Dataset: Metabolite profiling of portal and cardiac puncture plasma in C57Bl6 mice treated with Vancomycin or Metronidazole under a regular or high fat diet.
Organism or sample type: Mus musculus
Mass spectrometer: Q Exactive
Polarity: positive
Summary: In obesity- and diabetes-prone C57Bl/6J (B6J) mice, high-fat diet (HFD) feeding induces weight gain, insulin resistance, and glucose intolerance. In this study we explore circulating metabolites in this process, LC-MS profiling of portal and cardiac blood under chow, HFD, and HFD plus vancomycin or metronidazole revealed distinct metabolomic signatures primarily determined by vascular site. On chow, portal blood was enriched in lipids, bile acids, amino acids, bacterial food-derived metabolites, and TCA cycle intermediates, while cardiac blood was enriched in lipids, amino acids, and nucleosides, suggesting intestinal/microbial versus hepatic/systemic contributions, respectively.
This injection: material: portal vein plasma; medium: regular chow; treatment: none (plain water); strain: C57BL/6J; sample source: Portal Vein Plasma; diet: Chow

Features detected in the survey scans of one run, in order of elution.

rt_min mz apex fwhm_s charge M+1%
1.77 139.111 5.8e5 5 - -
1.77 306.225 5.0e5 5 - -
1.77 329.147 4.5e5 5 - -
1.77 293.137 2.7e5 2 - -
1.77 438.215 2.6e5 4 - -
1.77 375.271 2.8e6 3 1 17
1.77 357.261 2.2e6 3 1 28
1.77 358.219 1.6e6 6 1 27
1.77 315.178 1.6e6 6 1 22
1.77 350.214 1.5e6 3 - -
1.77 228.158 1.5e6 3 - -
1.77 357.224 7.9e5 5 - -
1.77 401.251 7.5e5 4 - -
1.77 325.198 6.9e5 4 - -
1.77 333.188 5.5e5 4 - -
1.77 115.075 5.1e5 2 - -
1.77 364.194 4.9e5 2 - -
1.77 124.111 4.8e5 4 - -
1.77 515.318 3.8e5 4 - -
1.77 753.584 3.4e5 2 - -
1.77 170.117 3.3e5 3 - -
1.77 428.225 3.2e5 2 - -
1.77 276.142 3.1e5 5 - -
1.77 369.187 2.6e5 4 - -
1.78 415.229 3.7e6 5 1 16
1.78 218.137 3.5e6 5 1 11
1.78 390.208 2.0e6 3 - -
1.78 232.153 1.5e6 5 - -
1.78 301.162 1.1e6 6 - -
1.78 109.101 9.8e5 8 - -
1.78 221.116 9.7e5 4 - -
1.78 210.148 8.1e5 3 - -
1.78 295.086 7.2e5 3 - -
1.78 221.152 7.1e5 5 - -
1.78 185.127 6.8e5 3 - -
1.78 249.147 5.5e5 7 - -
1.78 455.260 4.2e5 5 - -
1.78 309.203 2.8e5 6 - -
1.78 296.183 2.7e5 3 - -
1.78 313.198 3.0e6 6 1 19
1.78 318.189 1.3e6 5 1 18
1.78 402.208 9.1e5 4 - -
1.78 344.204 8.5e5 6 - -
1.78 424.324 7.5e5 3 - -
1.78 295.188 7.2e5 5 - -
1.78 203.127 6.9e5 3 - -
1.78 143.106 5.5e5 4 - -
1.78 216.158 5.3e5 4 - -
1.78 409.180 4.4e5 4 - -
1.78 168.101 3.8e5 2 - -
1.78 435.196 2.6e5 4 - -
1.78 523.285 2.6e5 5 - -
1.79 401.214 3.6e6 4 1 22
1.79 254.137 2.5e6 4 1 17
1.79 417.282 1.5e6 6 - -
1.79 641.255 1.3e6 9 - -
1.79 469.238 1.2e6 3 - -
1.79 455.222 9.0e5 3 1 32
1.79 276.180 8.6e5 2 - -
1.79 336.199 8.5e5 2 - -
1.79 97.101 8.3e5 3 - -
1.79 387.235 7.6e5 4 - -
1.79 752.580 7.6e5 2 - -
1.79 269.127 7.2e5 5 - -
1.79 538.516 7.1e5 2 - -
1.79 536.340 6.6e5 3 - -
1.79 107.085 6.4e5 5 - -
1.79 365.191 3.2e5 4 - -
1.79 330.197 2.6e5 5 - -
1.79 239.162 3.1e6 3 1 16
1.79 119.085 2.0e6 1 - -
1.79 462.266 1.1e6 4 - -
1.79 376.193 1.0e6 3 - -
1.79 185.116 9.2e5 6 - -
1.79 473.271 9.0e5 2 - -
1.79 311.182 7.7e5 5 - -
1.79 173.116 7.7e5 6 - -
1.79 441.245 4.6e5 7 - -
1.79 226.106 4.6e5 2 - -
1.79 313.139 4.2e5 3 - -
1.79 421.229 4.1e5 2 - -
1.79 508.205 3.8e5 3 - -
1.79 631.234 2.2e5 2 - -
1.79 225.147 1.4e6 6 - -
1.79 287.147 1.0e6 6 - -
1.79 320.240 9.0e5 5 - -
1.79 404.261 7.7e5 6 - -
1.79 724.550 5.4e5 1 - -
1.79 133.100 4.5e5 7 - -
1.79 491.282 4.1e5 2 - -
1.79 463.227 3.8e5 2 - -
1.79 293.172 3.8e5 6 - -
1.79 219.136 3.2e5 2 - -
1.79 256.174 3.2e5 5 - -
1.79 121.100 3.1e5 6 - -
1.80 387.199 2.2e6 5 1 19
1.80 476.282 1.6e6 5 1 29
1.80 441.206 8.4e5 3 - -
1.80 219.100 7.8e5 3 - -
1.80 373.219 6.9e5 5 - -
1.80 359.240 5.8e5 4 - -
1.80 83.084 5.1e5 3 - -
1.80 132.044 4.2e5 4 - -
1.80 311.219 4.1e5 6 - -
1.80 258.132 3.6e5 3 - -
1.80 509.311 3.4e5 3 - -
1.80 286.199 3.1e5 6 - -
1.80 122.059 3.1e5 1 - -
1.80 237.110 2.1e6 4 1 18
1.80 406.313 1.7e6 3 1 31
1.80 281.172 1.5e6 5 - -
1.80 419.224 1.1e6 3 - -
1.80 330.188 7.6e5 4 - -
1.80 207.137 7.1e5 8 - -
1.80 390.245 6.9e5 8 - -
1.80 282.168 6.0e5 4 - -
1.80 322.183 5.9e5 3 - -
1.80 423.239 5.8e5 3 - -
1.80 308.292 5.6e5 2 - -
1.80 300.186 4.7e5 8 - -
1.80 427.229 4.7e5 2 - -
1.80 362.178 4.3e5 6 - -
1.80 83.085 4.3e5 4 - -
1.80 391.229 3.2e5 2 - -
1.80 310.308 3.0e5 2 - -
1.81 256.153 2.4e6 7 - -
1.81 258.169 1.4e6 8 - -
1.81 227.163 1.3e6 5 - -
1.81 181.121 8.6e5 4 - -
1.81 214.142 3.5e5 2 - -
1.81 625.260 2.9e5 4 - -
1.81 513.264 2.5e5 2 - -
1.81 391.212 2.4e5 2 - -
1.81 281.136 2.5e6 3 1 19
1.81 157.085 1.6e6 4 - -
1.81 260.184 1.2e6 8 - -
1.81 283.150 8.3e5 3 - -
1.81 222.057 6.7e5 3 - -
1.81 175.095 6.3e5 3 - -
1.81 522.324 6.0e5 3 - -
1.81 240.121 4.9e5 5 - -
1.82 338.339 3.6e6 3 1 23
1.82 299.183 2.4e6 7 - -
1.82 245.173 2.1e6 3 1 16
1.82 135.080 2.0e6 6 - -
1.82 278.194 1.5e6 3 - -
1.82 270.168 1.4e6 5 - -
1.82 309.165 1.2e6 2 - -
1.82 369.222 1.1e6 3 - -
1.82 437.190 1.1e6 2 1 31
1.82 284.293 8.9e5 3 - -
1.82 397.198 6.9e5 2 - -
1.82 508.309 6.7e5 5 - -
1.82 362.214 6.6e5 6 - -
1.82 376.230 6.5e5 2 - -
1.82 262.199 4.9e5 3 - -
1.82 696.519 4.9e5 2 - -
1.82 284.183 4.1e5 5 - -
1.82 73.544 3.6e5 1 - -
1.82 392.298 3.4e5 2 - -
1.82 298.199 3.3e5 7 - -
1.82 453.164 3.1e5 2 - -
1.82 136.021 3.2e6 4 - -
1.82 244.189 1.8e6 3 - -
1.82 460.267 1.3e6 3 - -
1.82 359.204 6.5e5 4 - -
1.82 316.173 5.1e5 4 - -
1.82 285.092 4.9e5 2 - -
1.82 302.194 4.3e5 5 - -
1.82 408.256 3.8e5 2 - -
1.83 228.194 2.4e6 4 1 19
1.83 422.235 2.2e6 4 - -
1.83 267.157 1.6e6 5 - -
1.83 137.095 1.2e6 9 - -
1.83 211.132 1.1e6 10 - -
1.83 611.245 9.0e5 5 - -
1.83 279.157 6.1e5 9 - -
1.83 209.152 6.0e5 2 - -
1.83 202.143 5.8e5 4 - -
1.83 160.011 3.6e5 6 - -
1.83 283.172 3.3e5 6 - -
1.83 408.308 3.2e5 1 - -
1.83 226.179 3.3e6 3 1 16
1.83 378.282 3.1e6 5 1 21
1.83 264.179 2.9e6 3 1 12
1.83 286.163 2.3e6 3 - -
1.83 387.189 1.1e6 3 - -
1.83 529.334 8.5e5 3 1 49
1.83 293.133 8.3e5 3 - -
1.83 198.184 8.2e5 6 - -
1.83 193.121 7.1e5 9 - -
1.83 348.199 6.3e5 5 - -
1.83 302.157 5.8e5 6 - -
1.83 78.802 4.8e5 2 - -
1.83 427.191 4.2e5 3 - -
1.83 371.180 3.4e5 3 - -
1.83 522.220 3.3e5 2 - -
1.83 373.183 1.6e6 3 1 10
1.83 408.220 1.4e6 3 - -
1.83 331.209 9.5e5 4 - -
